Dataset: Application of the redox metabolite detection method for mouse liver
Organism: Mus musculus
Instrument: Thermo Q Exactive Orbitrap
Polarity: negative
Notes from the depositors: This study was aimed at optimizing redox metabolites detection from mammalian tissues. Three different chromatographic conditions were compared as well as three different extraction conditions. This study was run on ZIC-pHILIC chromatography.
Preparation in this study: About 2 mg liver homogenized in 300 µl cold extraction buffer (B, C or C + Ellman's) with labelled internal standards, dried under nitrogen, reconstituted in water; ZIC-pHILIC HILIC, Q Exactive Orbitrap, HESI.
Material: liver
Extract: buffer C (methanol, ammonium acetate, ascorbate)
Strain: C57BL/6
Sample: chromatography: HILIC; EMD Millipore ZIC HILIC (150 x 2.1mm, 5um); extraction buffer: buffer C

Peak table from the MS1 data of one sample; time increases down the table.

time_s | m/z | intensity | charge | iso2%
106 | 105.056 | 2.7e4 | - | -
106 | 93.018 | 2.7e4 | - | -
106 | 588.468 | 2.2e4 | 1 | -
107 | 404.762 | 7.4e4 | 2 | -
107 | 498.930 | 8.5e4 | - | -
107 | 337.206 | 6.8e4 | 1 | -
107 | 945.361 | 5.9e4 | - | -
107 | 353.216 | 4.9e4 | - | -
107 | 434.238 | 4.0e4 | - | -
107 | 618.480 | 3.9e4 | 1 | -
107 | 653.518 | 3.3e4 | - | -
107 | 221.182 | 3.3e4 | - | -
107 | 477.289 | 2.5e4 | - | -
107 | 457.279 | 2.4e4 | - | -
107 | 295.175 | 2.4e4 | - | -
107 | 815.533 | 2.3e4 | - | -
107 | 221.118 | 2.3e4 | - | -
107 | 485.279 | 2.0e4 | - | -
107 | 365.343 | 2.0e4 | - | -
109 | 432.222 | 8.1e4 | - | -
109 | 321.211 | 4.9e4 | - | -
109 | 381.232 | 3.9e4 | - | -
109 | 337.185 | 2.3e4 | - | -
109 | 353.201 | 1.4e5 | 1 | -
109 | 760.498 | 1.2e5 | 1 | -
109 | 736.496 | 1.2e5 | 1 | -
109 | 890.561 | 1.0e5 | 1 | -
109 | 790.536 | 1.0e5 | 1 | -
109 | 397.227 | 6.1e4 | 1 | -
109 | 337.312 | 4.3e4 | 1 | -
109 | 84.726 | 3.2e4 | - | -
109 | 713.500 | 3.0e4 | - | -
109 | 357.281 | 3.0e4 | - | -
109 | 84.725 | 2.5e4 | - | -
109 | 295.264 | 2.5e4 | - | -
109 | 307.195 | 2.3e4 | - | -
109 | 635.482 | 2.0e4 | 1 | -
110 | 329.249 | 1.8e5 | - | -
110 | 266.151 | 1.6e5 | - | -
110 | 331.265 | 7.4e4 | - | -
